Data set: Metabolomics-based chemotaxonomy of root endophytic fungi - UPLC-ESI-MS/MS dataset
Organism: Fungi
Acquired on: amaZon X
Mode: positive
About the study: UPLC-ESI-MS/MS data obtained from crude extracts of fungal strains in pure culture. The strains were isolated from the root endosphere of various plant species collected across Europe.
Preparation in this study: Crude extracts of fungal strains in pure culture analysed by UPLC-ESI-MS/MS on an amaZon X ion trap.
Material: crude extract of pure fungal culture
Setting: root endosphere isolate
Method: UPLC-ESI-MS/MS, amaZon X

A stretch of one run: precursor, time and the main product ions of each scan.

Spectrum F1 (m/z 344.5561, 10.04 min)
300.2901 | 999 / 120.1242 | 754 / 102.1210 | 483 / 301.3079 | 99 / 282.3373 | 83 / 163.0328 | 54 / 240.2018 | 46 / 298.3588 | 42 / 268.3057 | 34 / 327.0531 | 30

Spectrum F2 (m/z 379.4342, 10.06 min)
361.1805 | 999 / 293.0890 | 325 / 275.0984 | 250 / 343.1633 | 158 / 319.1066 | 134 / 333.0972 | 118 / 287.1495 | 115 / 360.1969 | 58 / 323.0170 | 56 / 334.1976 | 55

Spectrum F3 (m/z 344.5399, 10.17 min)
307.2220 | 999 / 120.0908 | 885 / 102.1088 | 749 / 300.3120 | 710 / 163.0775 | 611 / 325.1028 | 570 / 240.2164 | 553 / 215.1315 | 465 / 326.1368 | 395 / 237.0220 | 369

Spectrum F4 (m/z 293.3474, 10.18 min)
275.1710 | 999 / 137.0190 | 811 / 165.0938 | 565 / 109.0727 | 237 / 239.1049 | 183 / 257.1716 | 164 / 276.1990 | 127 / 163.1245 | 114 / 229.2608 | 112 / 191.1275 | 100

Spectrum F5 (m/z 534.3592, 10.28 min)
516.3077 | 999 / 517.2531 | 241 / 198.0541 | 147 / 515.2148 | 41 / 518.2607 | 32 / 403.2568 | 23 / 381.2869 | 22

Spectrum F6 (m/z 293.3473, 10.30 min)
275.1674 | 999 / 137.0210 | 588 / 165.0794 | 436 / 277.1284 | 264 / 257.1118 | 251 / 273.1620 | 226 / 109.0578 | 218 / 263.1483 | 149 / 251.0027 | 125 / 276.9122 | 109

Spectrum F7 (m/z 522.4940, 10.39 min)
184.0339 | 999 / 504.3020 | 891 / 505.2624 | 301 / 503.2115 | 85 / 185.0890 | 37 / 197.9674 | 26 / 256.1880 | 24 / 506.1770 | 24 / 485.2720 | 21

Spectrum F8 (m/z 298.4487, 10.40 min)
278.1618 | 999 / 279.7722 | 919 / 280.0126 | 848 / 180.0894 | 790 / 279.2081 | 323 / 281.0763 | 164 / 113.0341 | 163 / 181.0758 | 144 / 232.0840 | 110 / 186.0351 | 109

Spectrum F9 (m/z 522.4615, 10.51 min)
504.2767 | 999 / 505.2545 | 288 / 184.0461 | 243 / 503.2912 | 39 / 506.2483 | 33 / 185.0696 | 22

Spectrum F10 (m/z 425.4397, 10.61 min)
243.0665 | 999 / 407.2310 | 320 / 241.0598 | 193 / 265.1562 | 131 / 173.0898 | 93 / 197.0063 | 86 / 137.1476 | 84 / 171.0030 | 68 / 323.2839 | 67 / 225.1067 | 61

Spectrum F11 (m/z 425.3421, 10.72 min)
243.0483 | 999 / 407.2648 | 620 / 241.0888 | 505 / 282.1889 | 409 / 409.1532 | 298 / 406.2867 | 260 / 137.1479 | 250 / 408.3717 | 245 / 185.0866 | 227 / 323.0801 | 205

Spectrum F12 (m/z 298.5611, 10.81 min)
279.1519 | 999 / 280.1127 | 859 / 180.0292 | 593 / 183.0952 | 234 / 280.9833 | 180 / 243.2011 | 132 / 195.2406 | 117 / 241.0976 | 106 / 153.1795 | 100 / 233.0442 | 96

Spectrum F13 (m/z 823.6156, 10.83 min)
723.2673 | 999 / 623.1844 | 780 / 725.2849 | 762 / 751.2849 | 628 / 805.3586 | 571 / 803.4274 | 564 / 804.3252 | 520 / 769.2059 | 469 / 724.2639 | 462 / 569.1245 | 450

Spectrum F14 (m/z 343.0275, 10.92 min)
215.1187 | 999 / 325.1667 | 853 / 307.1665 | 424 / 269.1826 | 391 / 326.2015 | 278 / 229.1971 | 273 / 227.0969 | 263 / 323.2405 | 244 / 287.2436 | 237 / 145.1073 | 224

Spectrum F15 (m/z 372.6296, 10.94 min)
328.3240 | 999 / 120.0861 | 895 / 329.4071 | 232 / 326.2556 | 65 / 102.0911 | 49 / 356.9608 | 36 / 227.9559 | 35 / 121.0277 | 30 / 117.9932 | 29 / 354.1909 | 29

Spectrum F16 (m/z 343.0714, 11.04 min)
323.1676 | 999 / 325.1796 | 862 / 215.1538 | 543 / 307.2293 | 515 / 203.1637 | 350 / 273.1002 | 314 / 269.1418 | 306 / 324.1525 | 298 / 305.1813 | 283 / 255.1217 | 280

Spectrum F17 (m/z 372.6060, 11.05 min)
353.2434 | 999 / 354.2316 | 317 / 335.1922 | 114 / 328.3033 | 109 / 120.1134 | 99 / 355.2373 | 58 / 329.3461 | 55 / 121.0752 | 28 / 137.0917 | 27 / 102.0173 | 24

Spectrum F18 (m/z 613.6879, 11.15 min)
604.1960 | 999 / 284.1751 | 458 / 256.1434 | 367 / 547.7258 | 235 / 595.2490 | 214 / 548.1687 | 199 / 596.3021 | 163 / 604.8189 | 157 / 548.7684 | 119 / 413.1678 | 112

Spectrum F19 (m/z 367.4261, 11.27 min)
349.1946 | 999 / 321.1927 | 994 / 268.1857 | 541 / 267.1763 | 352 / 269.1796 | 327 / 215.1440 | 300 / 213.1214 | 225 / 227.1832 | 222 / 350.1766 | 212 / 253.1536 | 191

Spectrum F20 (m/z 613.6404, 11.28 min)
604.2002 | 999 / 256.2016 | 447 / 284.1724 | 411 / 595.2974 | 318 / 484.3549 | 284 / 594.3694 | 256 / 547.7196 | 230 / 597.3298 | 212 / 604.7687 | 188 / 596.2935 | 164

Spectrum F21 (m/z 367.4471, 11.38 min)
349.2006 | 999 / 321.2170 | 890 / 268.2080 | 400 / 227.1562 | 346 / 331.2171 | 281 / 215.1934 | 281 / 269.1669 | 272 / 307.2038 | 242 / 159.0370 | 239 / 211.1350 | 230

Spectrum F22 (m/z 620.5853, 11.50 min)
611.2401 | 999 / 554.7117 | 493 / 256.2309 | 470 / 610.2806 | 427 / 284.1896 | 395 / 555.2092 | 382 / 602.2883 | 286 / 611.7689 | 266 / 601.2086 | 192 / 293.1111 | 189

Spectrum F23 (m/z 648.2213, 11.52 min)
574.3336 | 999 / 638.1917 | 352 / 575.2992 | 269 / 589.6926 | 257 / 637.7372 | 222 / 639.7039 | 188 / 591.7034 | 158 / 638.6678 | 146 / 610.2510 | 145 / 640.2022 | 123

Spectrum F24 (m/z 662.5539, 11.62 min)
336.1024 | 999 / 549.2260 | 885 / 449.1863 | 375 / 550.2057 | 198 / 337.1221 | 142 / 218.1497 | 110 / 354.1322 | 103 / 450.1861 | 80 / 551.2083 | 68 / 355.1628 | 43

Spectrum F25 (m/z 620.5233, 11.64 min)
611.2487 | 999 / 256.1703 | 678 / 284.1455 | 509 / 554.7319 | 394 / 611.7557 | 254 / 609.2596 | 248 / 412.9854 | 228 / 555.2318 | 202 / 555.6969 | 192 / 612.2516 | 178

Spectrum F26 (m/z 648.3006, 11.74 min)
573.6670 | 999 / 638.1926 | 893 / 639.6904 | 814 / 638.7289 | 758 / 582.6599 | 668 / 639.1793 | 591 / 591.6691 | 498 / 256.1851 | 488 / 583.6476 | 470 / 625.1913 | 446

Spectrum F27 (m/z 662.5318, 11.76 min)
549.2125 | 999 / 336.0600 | 765 / 643.1746 | 466 / 449.1675 | 363 / 551.1832 | 361 / 338.0972 | 353 / 449.3583 | 320 / 218.0401 | 311 / 570.6807 | 267 / 644.3996 | 245

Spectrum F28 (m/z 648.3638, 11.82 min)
638.2495 | 999 / 582.6693 | 791 / 638.7137 | 787 / 639.2238 | 781 / 637.7311 | 688 / 639.7488 | 504 / 640.2195 | 476 / 573.6733 | 440 / 591.6663 | 431 / 592.1852 | 385

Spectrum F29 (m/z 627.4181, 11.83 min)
609.2731 | 999 / 618.2672 | 769 / 561.6978 | 618 / 617.2537 | 586 / 607.2589 | 448 / 284.1584 | 444 / 618.7610 | 442 / 256.1925 | 395 / 608.2881 | 328 / 486.2190 | 215

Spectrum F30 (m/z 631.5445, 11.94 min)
256.1735 | 999 / 622.1978 | 707 / 284.2056 | 686 / 622.7383 | 581 / 623.3192 | 420 / 617.2459 | 360 / 574.7081 | 329 / 489.7026 | 301 / 617.7053 | 262 / 575.2404 | 253

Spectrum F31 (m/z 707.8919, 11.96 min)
519.2347 | 999 / 437.1689 | 576 / 293.1432 | 427 / 520.2667 | 300 / 521.2506 | 164 / 211.0299 | 95 / 438.1486 | 94 / 294.1856 | 84 / 227.0319 | 52 / 689.4100 | 49

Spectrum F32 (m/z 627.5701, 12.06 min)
618.2563 | 999 / 284.1964 | 470 / 256.1956 | 467 / 561.7354 | 332 / 618.7568 | 306 / 562.2679 | 290 / 609.2454 | 281 / 610.2896 | 221 / 496.2401 | 146 / 562.7846 | 113

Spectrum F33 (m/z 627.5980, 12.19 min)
609.3183 | 999 / 618.2859 | 951 / 256.2162 | 690 / 561.7141 | 575 / 284.2009 | 569 / 618.7646 | 528 / 562.2551 | 528 / 610.3511 | 519 / 609.5242 | 216 / 257.1500 | 189

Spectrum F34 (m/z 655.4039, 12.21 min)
646.2012 | 999 / 589.7152 | 823 / 645.2224 | 698 / 646.7192 | 678 / 532.2302 | 587 / 590.2338 | 504 / 645.7495 | 479 / 647.2383 | 473 / 598.7042 | 461 / 546.2171 | 452

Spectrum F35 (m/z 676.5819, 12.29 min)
651.6918 | 999 / 652.1883 | 838 / 652.7094 | 509 / 653.2131 | 116 / 336.1611 | 46 / 651.2065 | 43 / 449.2737 | 41 / 653.7430 | 33 / 654.1912 | 33 / 217.9593 | 31

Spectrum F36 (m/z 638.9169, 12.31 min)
629.2786 | 999 / 284.1581 | 976 / 496.7260 | 869 / 256.1758 | 856 / 629.7481 | 785 / 624.2938 | 471 / 630.2503 | 390 / 487.6914 | 330 / 582.2238 | 327 / 257.2684 | 315

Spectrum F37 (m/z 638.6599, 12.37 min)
256.1906 | 999 / 284.1266 | 764 / 629.2073 | 696 / 629.7350 | 534 / 496.6997 | 516 / 497.2053 | 478 / 624.2522 | 387 / 630.2263 | 321 / 257.2283 | 312 / 488.1983 | 209

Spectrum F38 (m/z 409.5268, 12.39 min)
269.1383 | 999 / 211.1149 | 836 / 391.2545 | 312 / 270.1031 | 242 / 212.0906 | 162 / 267.1393 | 132 / 251.1302 | 106 / 392.2592 | 104 / 285.1789 | 97 / 245.0773 | 74

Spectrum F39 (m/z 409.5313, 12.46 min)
269.1552 | 999 / 211.1167 | 808 / 391.2231 | 619 / 392.2458 | 307 / 270.1307 | 272 / 285.1611 | 187 / 267.0892 | 164 / 251.1714 | 120 / 225.1617 | 119 / 284.1390 | 116

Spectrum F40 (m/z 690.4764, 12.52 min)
524.2904 | 999 / 350.1531 | 940 / 563.2220 | 743 / 524.7602 | 730 / 577.2305 | 550 / 525.2477 | 455 / 336.1401 | 350 / 463.2120 | 278 / 359.1810 | 236 / 360.1885 | 220

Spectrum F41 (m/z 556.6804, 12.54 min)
538.3280 | 999 / 539.3240 | 435 / 540.3515 | 213 / 537.1962 | 82 / 521.2780 | 76 / 273.0332 | 62 / 255.0606 | 48 / 520.2578 | 41 / 513.2175 | 39 / 522.2657 | 36

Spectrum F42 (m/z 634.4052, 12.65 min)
625.2499 | 999 / 568.7634 | 581 / 569.2720 | 470 / 545.2383 | 432 / 284.2115 | 396 / 625.7436 | 380 / 270.1498 | 252 / 256.2000 | 250 / 298.1534 | 205 / 623.3043 | 193

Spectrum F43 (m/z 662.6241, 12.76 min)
653.2355 | 999 / 652.2109 | 654 / 553.1855 | 647 / 587.7069 | 559 / 653.7288 | 541 / 539.2041 | 537 / 605.6462 | 500 / 654.7027 | 480 / 539.7244 | 435 / 596.6919 | 424

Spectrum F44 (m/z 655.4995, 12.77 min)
646.2283 | 999 / 645.1964 | 983 / 589.6743 | 567 / 598.6808 | 536 / 647.1892 | 522 / 597.1622 | 519 / 580.6205 | 419 / 574.6592 | 418 / 645.7233 | 387 / 646.7239 | 385

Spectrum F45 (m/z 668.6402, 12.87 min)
659.2051 | 999 / 602.6943 | 757 / 659.6902 | 715 / 611.6968 | 668 / 559.1547 | 601 / 545.1875 | 551 / 603.6615 | 437 / 604.2384 | 418 / 545.6277 | 401 / 612.2056 | 386

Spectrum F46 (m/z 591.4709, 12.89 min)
411.3268 | 999 / 412.2706 | 281 / 429.3567 | 165 / 430.3246 | 77 / 554.3225 | 70 / 553.2877 | 34

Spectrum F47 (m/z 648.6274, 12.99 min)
639.2189 | 999 / 591.6808 | 917 / 639.7079 | 687 / 592.1719 | 680 / 256.2345 | 633 / 592.7031 | 597 / 640.2268 | 481 / 593.1501 | 386 / 634.1933 | 377 / 638.1968 | 373

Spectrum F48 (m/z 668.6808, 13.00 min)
631.4091 | 999 / 644.7045 | 762 / 645.2222 | 687 / 630.4673 | 621 / 632.3969 | 378 / 645.7429 | 357 / 371.1717 | 355 / 651.3337 | 268 / 660.2387 | 223 / 659.7153 | 204

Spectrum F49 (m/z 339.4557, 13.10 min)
321.2539 | 999 / 303.2424 | 340 / 322.3033 | 191 / 213.1154 | 98 / 304.2556 | 86 / 269.2290 | 77 / 153.1159 | 70 / 283.2942 | 67 / 241.2260 | 66 / 199.1226 | 61

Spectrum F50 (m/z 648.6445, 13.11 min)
611.3538 | 999 / 612.3730 | 381 / 441.2667 | 193 / 385.1949 | 177 / 592.1757 | 106 / 639.1857 | 97 / 631.2167 | 88 / 638.1694 | 81 / 591.2487 | 80 / 591.6853 | 80

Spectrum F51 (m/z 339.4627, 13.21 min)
321.2673 | 999 / 303.2339 | 395 / 269.2326 | 137 / 322.2290 | 100 / 171.1501 | 89 / 223.1332 | 82 / 209.1808 | 79 / 255.2466 | 71 / 181.1296 | 67 / 139.1260 | 63

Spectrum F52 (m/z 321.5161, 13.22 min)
290.0705 | 999 / 303.2938 | 993 / 161.9493 | 242 / 137.1627 | 148 / 291.0422 | 148 / 193.0982 | 136 / 189.9502 | 118 / 273.1736 | 105 / 121.0465 | 101 / 149.1037 | 91

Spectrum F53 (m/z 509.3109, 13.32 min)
197.0548 | 999 / 253.0626 | 627 / 491.2604 | 400 / 313.2430 | 234 / 194.9363 | 209 / 492.3443 | 201 / 489.2408 | 189 / 493.3653 | 149 / 377.1500 | 145 / 492.1468 | 127

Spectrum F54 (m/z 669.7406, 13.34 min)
633.3375 | 999 / 651.2982 | 431 / 632.3537 | 384 / 635.2858 | 343 / 612.7356 | 340 / 483.2613 | 305 / 603.6732 | 286 / 629.3305 | 272 / 634.3416 | 259 / 652.2905 | 250

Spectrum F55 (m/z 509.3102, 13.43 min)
490.3422 | 999 / 492.2679 | 683 / 491.3041 | 550 / 363.1342 | 418 / 464.2078 | 405 / 449.2394 | 360 / 429.3036 | 344 / 493.1719 | 328 / 339.0671 | 301 / 383.1592 | 284

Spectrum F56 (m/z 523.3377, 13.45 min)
211.0395 | 999 / 209.0562 | 492 / 463.2435 | 293 / 313.2556 | 184 / 265.0132 | 158 / 267.0255 | 141 / 365.2036 | 96 / 464.1968 | 93 / 505.1476 | 64 / 403.1414 | 63

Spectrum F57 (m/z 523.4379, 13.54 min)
211.0279 | 999 / 267.0567 | 470 / 314.2679 | 189 / 492.1470 | 168 / 208.9940 | 139 / 353.1078 | 98 / 505.3517 | 92 / 377.1783 | 91 / 244.9944 | 89 / 249.0002 | 83

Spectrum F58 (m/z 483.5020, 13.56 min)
227.0950 | 999 / 189.0022 | 112 / 171.0597 | 108 / 228.0887 | 92 / 153.0692 | 32 / 135.0237 | 22 / 296.7286 | 21 / 239.1156 | 21

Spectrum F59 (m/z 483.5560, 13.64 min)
227.0734 | 999 / 171.0994 | 171 / 228.0795 | 147 / 189.0728 | 141 / 466.3200 | 67 / 153.0625 | 44 / 170.0434 | 38 / 401.2922 | 33 / 465.1070 | 30 / 453.2411 | 26

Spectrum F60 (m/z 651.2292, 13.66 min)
505.3297 | 999 / 395.1123 | 585 / 463.2698 | 568 / 491.2505 | 543 / 477.2871 | 539 / 506.2402 | 238 / 492.2512 | 158 / 393.1471 | 135 / 478.2771 | 118 / 503.2609 | 116
